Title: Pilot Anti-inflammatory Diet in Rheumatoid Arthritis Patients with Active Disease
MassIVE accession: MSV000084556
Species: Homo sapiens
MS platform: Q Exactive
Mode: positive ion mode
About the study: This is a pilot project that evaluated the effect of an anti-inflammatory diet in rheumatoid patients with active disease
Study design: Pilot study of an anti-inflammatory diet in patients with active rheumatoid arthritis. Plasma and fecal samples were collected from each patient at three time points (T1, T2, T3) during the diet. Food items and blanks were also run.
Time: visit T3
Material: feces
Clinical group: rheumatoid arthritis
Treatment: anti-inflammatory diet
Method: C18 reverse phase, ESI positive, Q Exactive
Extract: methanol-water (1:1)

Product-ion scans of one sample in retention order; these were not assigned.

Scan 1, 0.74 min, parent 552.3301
228.0907   202
246.1009   259
363.1955   333
381.2058   999
399.2165   306

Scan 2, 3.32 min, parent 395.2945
70.0659   59
72.0815   65
81.0705   86
84.0814   55
93.0699   74
95.0859   104
101.0607   51
107.0859   69
109.1014   94
119.0857   80
121.1012   102
123.0441   65
133.1020   54
145.1015   131
147.1169   97
152.1069   67
157.1011   80
159.1167   103
161.1321   43
171.1165   82
173.1328   67
180.1378   71
185.1327   47
187.1481   51
197.1327   52
199.1477   52
249.1631   56
257.1538   74
259.1694   49
267.2107   66
285.1844   118
299.1998   80
325.2162   105
333.2399   47
377.2818   66
395.2944   999

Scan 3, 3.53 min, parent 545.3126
70.0658   42
86.0971   65
271.1441   415
297.1595   421
298.1673   144
405.2065   46
406.2127   177
420.2284   237
421.2363   999
545.3113   537

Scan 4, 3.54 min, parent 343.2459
51.0337   41
74.9849   39
91.9985   40
116.9327   42
124.0759   50
130.8944   43
134.1284   48
164.0700   56
182.0548   101
195.0621   102
283.0973   106
296.1868   50
301.8689   49
325.2553   66
343.2444   999

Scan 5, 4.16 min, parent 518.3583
91.9245   40
154.1227   48
166.1227   999
193.1349   55
194.1181   240
518.3589   633

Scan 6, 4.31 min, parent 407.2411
51.0149   49
72.0815   73
84.0812   79
86.0970   61
92.9280   68
95.0499   57
95.0862   64
98.1088   55
119.0857   61
154.1227   164
159.9774   54
196.1339   69
222.8853   54
309.7528   107
311.7243   59
333.1670   75
347.2239   80
407.2394   999

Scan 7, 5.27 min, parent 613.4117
81.0706   59
132.9583   161
179.0533   52
307.1352   228
309.1510   999
323.1663   200
327.1613   430
341.1765   421
609.3523   64
613.4130   89

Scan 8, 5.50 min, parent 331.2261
55.0550   97
60.0450   85
67.0548   155
69.0704   108
71.0862   999
79.0548   100
81.0341   60
81.0703   200
83.0860   99
91.0547   141
93.0703   124
95.0859   385
99.0809   879
105.0703   98
107.0858   61
109.0286   205
109.1014   113
119.0859   157
121.1015   93
131.0859   89
133.1014   99
135.1172   70
137.0961   60
143.0863   73
145.1010   60
147.1161   59
149.1325   62
154.1227   165
161.1320   59
171.1172   94
177.0915   64
187.1489   100
214.1449   59
215.1435   83
313.2145   74
331.2247   698

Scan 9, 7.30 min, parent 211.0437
119.9573   462
137.9685   139
150.0670   57
151.0112   158
151.0693   73
152.0067   999
168.0769   393
169.0800   179
187.9948   87

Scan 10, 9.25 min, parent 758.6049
81.0338   61
87.1024   54
154.1224   999
478.3671   108
758.6015   157
